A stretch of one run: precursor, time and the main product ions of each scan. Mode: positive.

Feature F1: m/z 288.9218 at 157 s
90.9766 100
220.9346 28
237.9087 4

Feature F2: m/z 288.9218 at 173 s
90.9766 100
220.9346 35
237.9086 6

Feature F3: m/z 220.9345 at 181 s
90.9767 100
175.1119 3
203.1183 33
204.1382 4

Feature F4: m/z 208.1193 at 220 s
84.9598 100
102.9703 25
120.9808 15
125.9862 12
143.9968 44
162.0074 6
181.0720 9
208.1191 42

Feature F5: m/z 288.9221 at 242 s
90.9767 100
220.9347 35
237.9084 3
257.1292 5
271.1443 6

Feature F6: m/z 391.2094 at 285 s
149.0234 100
167.0342 10
203.0819 5
215.0815 9
233.0920 5
256.1445 8
257.1285 26
325.1299 3
342.1562 68
373.2041 5

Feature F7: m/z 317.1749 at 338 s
121.0648 88
147.0805 100
173.0963 40
229.1589 41
239.1431 37
253.1590 23
281.1537 27
285.1230 24
299.1648 51
317.1776 80

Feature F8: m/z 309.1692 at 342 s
109.1012 10
159.1168 10
173.1322 11
175.1117 11
187.1481 10
245.1534 11
273.1478 11
291.1585 20
292.1541 14
309.1669 100

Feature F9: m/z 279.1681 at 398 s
80.9481 7
87.0807 5
149.0234 5
159.1169 3
201.0460 4
215.1438 3
219.0573 60
233.1547 2
261.1502 4
279.1678 100

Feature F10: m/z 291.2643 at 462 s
81.0699 4
147.1170 7
182.1539 11
197.1526 3
200.1642 4
214.1803 100
227.2119 12

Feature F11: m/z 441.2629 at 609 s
81.0699 64
95.0854 100
107.0856 75
109.1014 68
119.0857 70
121.1013 65
133.1013 55
147.1172 58
159.1170 57
423.2934 55

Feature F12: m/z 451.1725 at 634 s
95.0496 3
107.0856 5
119.0860 4
123.0801 3
145.1014 4
183.1176 3
315.1912 6
337.8653 4
419.1473 5
451.1725 100

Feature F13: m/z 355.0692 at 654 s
91.0574 100
93.0367 4
114.0734 11
268.9785 21
285.0098 71
303.0202 24
355.0701 62

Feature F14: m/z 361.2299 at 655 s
114.0372 12
155.0637 100
361.2312 26

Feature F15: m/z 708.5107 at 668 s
327.0782 11
383.1405 31
439.2038 52
495.2659 100
496.2700 5
497.2706 6
551.3290 49
607.3915 54
609.3968 6
663.4523 35

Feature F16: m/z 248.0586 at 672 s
137.0822 20
161.0821 34
165.0775 4
179.0927 25
207.0875 3
220.1194 10
225.0430 100
227.0221 20

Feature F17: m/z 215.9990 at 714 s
87.9770 100
97.0759 3
107.0603 3
122.0711 4
134.0714 16
148.0868 4
173.9887 62
174.0889 4
175.0975 20
176.1060 4

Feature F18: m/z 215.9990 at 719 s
87.9771 100
134.0715 13
173.9887 64
174.0886 3
175.0978 17
176.1051 3

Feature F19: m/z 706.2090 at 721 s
91.0574 100
167.0556 24
223.0636 25
287.0073 34
301.0590 46
357.0682 66
358.0691 27
359.0667 29
361.0264 51
363.0237 25

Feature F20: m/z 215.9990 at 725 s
87.9771 100
134.0715 9
173.9887 59
175.0977 13

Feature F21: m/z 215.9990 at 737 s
87.9771 100
134.0717 6
173.9888 65
175.0975 11

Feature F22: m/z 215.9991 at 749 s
87.9770 100
134.0715 9
173.9887 62
175.0976 13

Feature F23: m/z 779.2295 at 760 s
91.0573 100
167.0555 28
285.0088 34
299.0610 45
300.0616 43
301.0592 37
355.0701 32
356.0706 45
357.0685 40
361.0260 32

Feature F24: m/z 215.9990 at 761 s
87.9770 100
107.0605 3
134.0715 8
173.9886 61
175.0978 13
176.1055 4

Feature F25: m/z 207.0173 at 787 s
115.9641 100
116.9719 9
133.9746 47
156.9907 12
165.9909 8
184.0016 15

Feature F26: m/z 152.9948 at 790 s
88.0043 15
88.9524 18
89.0020 100
98.0073 46
100.0143 31
111.9683 73
112.0179 48
117.9595 31
129.9789 38
135.9702 18

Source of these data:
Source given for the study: environmental samples
MS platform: Q Exactive
This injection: extract: solid phase extraction (PPL), methanol; material: dissolved organic matter from seawater (PPL extract); setting: oxycline; method: C18 reverse phase, Q Exactive, positive ESI
Project: Lab ETNP 2017 and 2018
